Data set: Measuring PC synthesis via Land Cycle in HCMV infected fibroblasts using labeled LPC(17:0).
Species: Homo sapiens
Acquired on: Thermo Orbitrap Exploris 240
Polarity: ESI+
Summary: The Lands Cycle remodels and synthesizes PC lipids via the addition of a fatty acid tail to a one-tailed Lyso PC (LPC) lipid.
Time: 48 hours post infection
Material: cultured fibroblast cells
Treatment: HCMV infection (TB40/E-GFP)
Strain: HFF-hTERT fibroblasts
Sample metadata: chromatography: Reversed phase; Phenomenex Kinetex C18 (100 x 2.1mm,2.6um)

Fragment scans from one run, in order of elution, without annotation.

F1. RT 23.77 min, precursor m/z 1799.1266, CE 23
m_z = [363.2275,392.2661,440.8053,506.6350,719.9539,770.8013,836.7305,848.6460,1311.5856];
abundance = [839,999,803,875,978,971,836,978,944];

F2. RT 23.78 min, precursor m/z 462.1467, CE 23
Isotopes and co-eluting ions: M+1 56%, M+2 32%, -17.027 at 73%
m_z = [74.0486,90.0386,138.9118,173.8428,379.2282];
abundance = [999,923,836,883,903];

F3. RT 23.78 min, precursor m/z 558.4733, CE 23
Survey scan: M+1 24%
m_z = [62.1735,67.5953,67.7402,71.3645,71.3735,79.8719,81.7661,116.5957];
abundance = [845,999,733,793,799,756,959,755];

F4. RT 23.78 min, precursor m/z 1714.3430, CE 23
m_z = [182.8447,231.5647,286.9124,325.5605,385.7707,660.4767];
abundance = [913,835,882,898,999,869];

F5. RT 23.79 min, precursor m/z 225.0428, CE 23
m_z = [121.0638,140.9256,225.0430];
abundance = [321,343,999];

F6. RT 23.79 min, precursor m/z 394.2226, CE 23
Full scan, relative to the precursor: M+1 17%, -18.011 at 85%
m_z = [70.9337,70.9362,88.9781,384.9257];
abundance = [763,743,999,877];

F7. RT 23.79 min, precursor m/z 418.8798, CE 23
m_z = [125.8976,167.1039,177.1235,181.0074,269.7178,275.3082,282.9049,331.2748,350.8934];
abundance = [856,839,746,699,910,723,999,768,923];

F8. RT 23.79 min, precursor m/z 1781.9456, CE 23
m_z = [160.7609,198.3775,203.0712,256.3617,258.4509,313.5241,525.0035,572.9344,631.5051,637.7175,773.6766,865.3319,907.4415];
abundance = [778,808,910,810,929,949,873,999,912,809,915,876,837];

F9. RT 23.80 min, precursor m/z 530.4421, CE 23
m_z = [133.1342,135.9246,419.8706,504.3488];
abundance = [999,786,933,843];

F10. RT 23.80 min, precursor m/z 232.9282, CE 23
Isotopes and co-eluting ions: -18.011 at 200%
m_z = [92.1275,147.0854,219.9804];
abundance = [758,852,999];

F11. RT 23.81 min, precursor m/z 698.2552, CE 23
m_z = [74.6490,115.5879,177.7910,213.2282,244.4869,461.9612];
abundance = [843,824,884,881,753,999];

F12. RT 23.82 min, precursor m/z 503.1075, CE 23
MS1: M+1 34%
m_z = [67.9519,124.8547,125.9818,167.0554,196.1894,257.2716,271.1997,273.9542,281.0511,299.0617,309.9192,359.0294,363.0630,415.0367,420.8540];
abundance = [160,181,201,228,203,185,187,193,319,999,165,186,169,607,191];

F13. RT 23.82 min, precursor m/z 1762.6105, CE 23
m_z = [191.5363,238.9305,255.5943,257.2022,263.5034,527.3710,867.8375];
abundance = [892,845,906,897,873,947,999];

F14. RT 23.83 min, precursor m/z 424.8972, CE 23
m_z = [106.9662,121.9722,181.9010,312.0294,408.0485];
abundance = [889,923,897,928,999];

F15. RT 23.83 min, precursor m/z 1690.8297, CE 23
m_z = [156.2659,157.7329,159.7652,163.1879,214.2824,222.9925,244.1084,337.9314,471.2676,644.8191,658.3756,676.2858,804.6290,869.3122,1210.0642];
abundance = [887,745,855,986,826,817,782,999,836,909,983,817,909,916,918];

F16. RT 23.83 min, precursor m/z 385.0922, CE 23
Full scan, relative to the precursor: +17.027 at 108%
m_z = [50.9343,106.9970,178.7987,251.2829,385.0912];
abundance = [78,79,86,78,999];

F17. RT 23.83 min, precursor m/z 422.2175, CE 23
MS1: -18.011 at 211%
m_z = [66.0210,127.9351,127.9413,133.1014,242.9270];
abundance = [945,967,879,999,985];

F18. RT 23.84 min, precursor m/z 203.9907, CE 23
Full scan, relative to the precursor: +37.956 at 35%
m_z = [112.0500,122.8828,186.8852,203.9906];
abundance = [182,174,162,999];

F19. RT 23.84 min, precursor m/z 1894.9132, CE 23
m_z = [175.2996,202.0887,323.1104,342.4736,425.1241,1720.2532];
abundance = [469,999,508,656,492,695];

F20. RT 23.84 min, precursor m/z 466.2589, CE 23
m_z = [95.1183,152.1349,210.9895,302.3761];
abundance = [958,999,973,939];

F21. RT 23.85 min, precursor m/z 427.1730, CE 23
m_z = [211.0704,281.2516,401.8755,427.1720];
abundance = [212,219,228,999];

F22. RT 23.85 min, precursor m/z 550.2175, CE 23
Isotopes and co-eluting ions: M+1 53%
m_z = [58.8793,61.5123,66.1782,400.3844,461.1800];
abundance = [932,999,965,931,980];

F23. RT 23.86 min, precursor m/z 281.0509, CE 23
m_z = [202.0656,213.9826,269.3063,281.0513];
abundance = [999,659,651,929];

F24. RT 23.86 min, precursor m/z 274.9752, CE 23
m_z = [68.0902,204.8978,209.9332,245.2115];
abundance = [972,972,999,941];

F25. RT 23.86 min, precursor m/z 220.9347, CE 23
m_z = [62.0770,90.9766,100.0158,151.0296,170.2067];
abundance = [161,999,171,188,230];

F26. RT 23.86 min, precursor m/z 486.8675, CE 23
m_z = [118.1430,127.1137,211.0478,274.0355,277.8301,395.1084];
abundance = [972,955,999,943,928,966];

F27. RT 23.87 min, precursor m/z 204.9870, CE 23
m_z = [103.9621,115.0896,171.0655,204.9872];
abundance = [143,108,113,999];

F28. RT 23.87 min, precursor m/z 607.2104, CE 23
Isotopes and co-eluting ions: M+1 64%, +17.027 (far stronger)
m_z = [103.8681,133.9163,340.0493,406.8126,415.9894,495.7162];
abundance = [942,983,847,922,999,981];

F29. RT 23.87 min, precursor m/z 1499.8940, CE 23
m_z = [202.0887,213.0748,259.9895,484.9424,575.7642,616.3228,637.3683,735.0320,782.1903];
abundance = [999,533,619,610,570,526,574,652,719];

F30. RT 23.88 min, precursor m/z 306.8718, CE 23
m_z = [53.5237,69.7906,125.5921,139.1844,199.3037];
abundance = [999,816,858,839,878];

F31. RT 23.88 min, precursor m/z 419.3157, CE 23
m_z = [57.9585,66.0314,68.8975,88.9781,243.2227,369.2441];
abundance = [797,827,741,867,805,999];

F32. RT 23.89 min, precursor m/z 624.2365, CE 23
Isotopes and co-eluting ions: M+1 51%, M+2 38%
m_z = [73.9285,124.1318,162.1665,221.0841,273.2083,362.7099,381.2362,532.5075];
abundance = [791,999,773,903,992,891,877,843];

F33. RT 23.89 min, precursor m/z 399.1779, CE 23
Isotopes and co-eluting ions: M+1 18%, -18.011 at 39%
m_z = [62.0584,80.9178,87.8738,141.0978,174.8543,218.0486,268.9307,399.1775];
abundance = [28,24,26,30,27,26,27,999];

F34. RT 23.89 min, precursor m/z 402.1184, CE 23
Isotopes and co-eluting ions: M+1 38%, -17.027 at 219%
m_z = [71.9757,134.8614,208.9888,243.9733,259.8007];
abundance = [779,799,886,999,923];

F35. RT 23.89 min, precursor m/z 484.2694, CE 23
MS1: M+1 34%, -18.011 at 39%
m_z = [94.8725,164.9808,241.8166,305.8696,324.9179,484.2765];
abundance = [583,622,645,683,575,999];

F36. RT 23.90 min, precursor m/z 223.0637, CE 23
m_z = [85.9029,100.9422,125.0950,223.0638];
abundance = [172,213,172,999];

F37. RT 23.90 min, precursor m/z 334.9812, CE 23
m_z = [57.5503,65.4451,71.9080,86.4281,104.6043,122.3300,159.4595,197.8621,229.5327];
abundance = [773,803,848,758,999,850,892,751,914];

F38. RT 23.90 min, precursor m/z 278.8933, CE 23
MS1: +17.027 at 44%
m_z = [85.7883,94.2368,104.6551,195.5496,197.6910,261.2589];
abundance = [811,901,861,793,905,999];

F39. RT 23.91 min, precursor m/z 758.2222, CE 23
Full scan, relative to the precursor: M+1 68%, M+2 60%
m_z = [80.9476,133.9996,149.0450,167.0553,206.9044,221.0846,225.0428,239.0945,281.0514,295.1045,299.0616,315.3105,341.0183,355.0706,359.0278,415.0370,429.0879,503.1073,509.2675,564.5593,654.7886,758.2238];
abundance = [45,45,85,105,41,126,103,239,313,59,999,50,108,480,332,414,527,547,45,44,46,103];

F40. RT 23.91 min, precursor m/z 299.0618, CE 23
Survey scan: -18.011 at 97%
m_z = [74.8939,103.8535,122.0081,146.1300,225.1274,268.6996,299.0634];
abundance = [627,691,622,653,999,711,882];

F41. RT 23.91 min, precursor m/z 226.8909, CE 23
m_z = [90.9768,179.1830,188.8066,226.8910];
abundance = [783,845,744,999];

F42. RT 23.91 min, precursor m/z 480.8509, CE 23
m_z = [52.8904,61.4444,61.4574,62.7641,67.0404,94.3554,124.2592,251.3760,282.9038];
abundance = [757,657,880,852,693,774,746,803,999];

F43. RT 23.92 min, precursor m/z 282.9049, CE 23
m_z = [58.0068,90.0971,97.0059,240.8555];
abundance = [890,951,999,879];

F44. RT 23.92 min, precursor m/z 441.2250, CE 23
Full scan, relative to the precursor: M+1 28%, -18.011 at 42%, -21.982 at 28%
m_z = [66.0720,66.0865,72.0110,142.9592,197.1956,267.7337,441.2247];
abundance = [54,47,51,46,55,48,999];

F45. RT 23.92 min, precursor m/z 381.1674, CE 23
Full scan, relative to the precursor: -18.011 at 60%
m_z = [54.0412,104.8957,112.0533,147.9012,291.0411,300.6933,381.1674];
abundance = [70,70,73,73,67,76,999];

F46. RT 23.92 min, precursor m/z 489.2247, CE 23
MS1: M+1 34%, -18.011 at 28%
m_z = [104.1092,182.0981,318.3956,369.3712,381.4041,441.3408,457.7313,461.9316,489.2254];
abundance = [91,74,74,89,71,79,77,75,999];

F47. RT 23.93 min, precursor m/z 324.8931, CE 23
m_z = [53.0849,57.2238,71.0233,80.2850,105.4418,126.7415,128.7811,149.7473,205.0233,248.4185];
abundance = [829,831,867,874,968,999,829,893,976,951];

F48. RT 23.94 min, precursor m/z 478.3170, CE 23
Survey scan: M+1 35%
m_z = [86.0355,179.0281,269.0274,278.8554,283.9969,350.7863,355.4333];
abundance = [999,875,935,976,999,958,992];

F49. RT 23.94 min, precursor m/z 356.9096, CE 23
m_z = [91.0572,210.1872,287.0074];
abundance = [638,483,999];

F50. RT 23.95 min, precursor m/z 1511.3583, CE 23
m_z = [202.0886,219.9341,290.1728,291.9188,303.2039,307.9485,408.8701,539.3052,624.3963,722.6165,990.7604,1091.0492];
abundance = [999,559,561,529,552,555,497,585,607,643,594,594];

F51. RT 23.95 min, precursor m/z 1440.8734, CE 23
m_z = [446.9634,1001.8456,1322.3170,1433.9779];
abundance = [680,999,778,739];

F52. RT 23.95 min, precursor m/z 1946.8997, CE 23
m_z = [202.0886,212.8915,232.1873,585.4999,748.4862,779.9417,1158.3147,1640.5485,1850.2559,1887.3456];
abundance = [999,543,612,621,578,666,540,603,595,658];

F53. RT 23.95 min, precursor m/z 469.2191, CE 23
m_z = [56.9162,92.0570,166.9886,202.0888,251.2421,469.2197];
abundance = [480,492,588,846,483,999];

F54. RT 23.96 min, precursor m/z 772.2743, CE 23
m_z = [144.1341,158.1237,202.1217,213.2687,239.0164,334.1720,359.2875,383.2638];
abundance = [852,846,999,868,949,809,854,847];

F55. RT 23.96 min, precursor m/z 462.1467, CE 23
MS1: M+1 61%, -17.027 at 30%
m_z = [71.8920,123.9644,369.6855,448.1592,455.3879];
abundance = [902,999,909,938,821];

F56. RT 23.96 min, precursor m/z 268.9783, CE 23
m_z = [64.5021,126.8527,182.5466,192.9194];
abundance = [869,825,999,871];

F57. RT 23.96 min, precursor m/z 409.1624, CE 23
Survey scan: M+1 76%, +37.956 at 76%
m_z = [87.1069,111.1488,209.9977,232.8223,258.0559,267.2089,295.2558,318.7941,409.1622];
abundance = [300,291,242,265,284,252,264,296,999];

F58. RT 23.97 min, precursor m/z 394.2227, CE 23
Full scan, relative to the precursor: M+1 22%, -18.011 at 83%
m_z = [53.8880,57.2966,61.4654,62.3043,215.9172,220.9629];
abundance = [821,999,923,796,823,954];

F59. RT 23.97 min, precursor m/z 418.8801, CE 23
m_z = [50.9695,73.1021,73.1078,130.1161,209.0341,271.0175,305.1597,337.3333,350.8918];
abundance = [844,882,752,939,999,766,816,844,912];

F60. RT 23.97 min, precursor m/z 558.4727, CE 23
m_z = [82.8713,120.0881,211.0079,262.2601,293.8925,313.9612,319.1852,428.9272,455.4625];
abundance = [999,969,989,813,972,786,888,799,839];

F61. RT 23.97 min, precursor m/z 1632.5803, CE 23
m_z = [177.4413,188.9525,222.0798,458.2722,472.7964,492.9141,508.3360,534.8680,538.7050,881.2258,1040.4845,1091.1484,1359.6903];
abundance = [857,874,887,921,926,786,906,959,878,951,970,979,999];

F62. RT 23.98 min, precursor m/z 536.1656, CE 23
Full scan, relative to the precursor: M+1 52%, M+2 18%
m_z = [72.0532,76.9528,92.9338,134.1755,211.0327,218.1331,232.8495,281.0511,299.0613,415.0351,499.5374];
abundance = [261,270,285,298,314,331,286,289,999,278,310];

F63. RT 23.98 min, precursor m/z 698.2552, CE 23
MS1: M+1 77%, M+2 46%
m_z = [75.0720,89.9226,160.8563,167.1533,196.0436,221.0843,225.0429,239.0946,295.1024,296.2671,327.2226,369.1206];
abundance = [525,581,555,528,510,812,604,801,882,547,554,999];
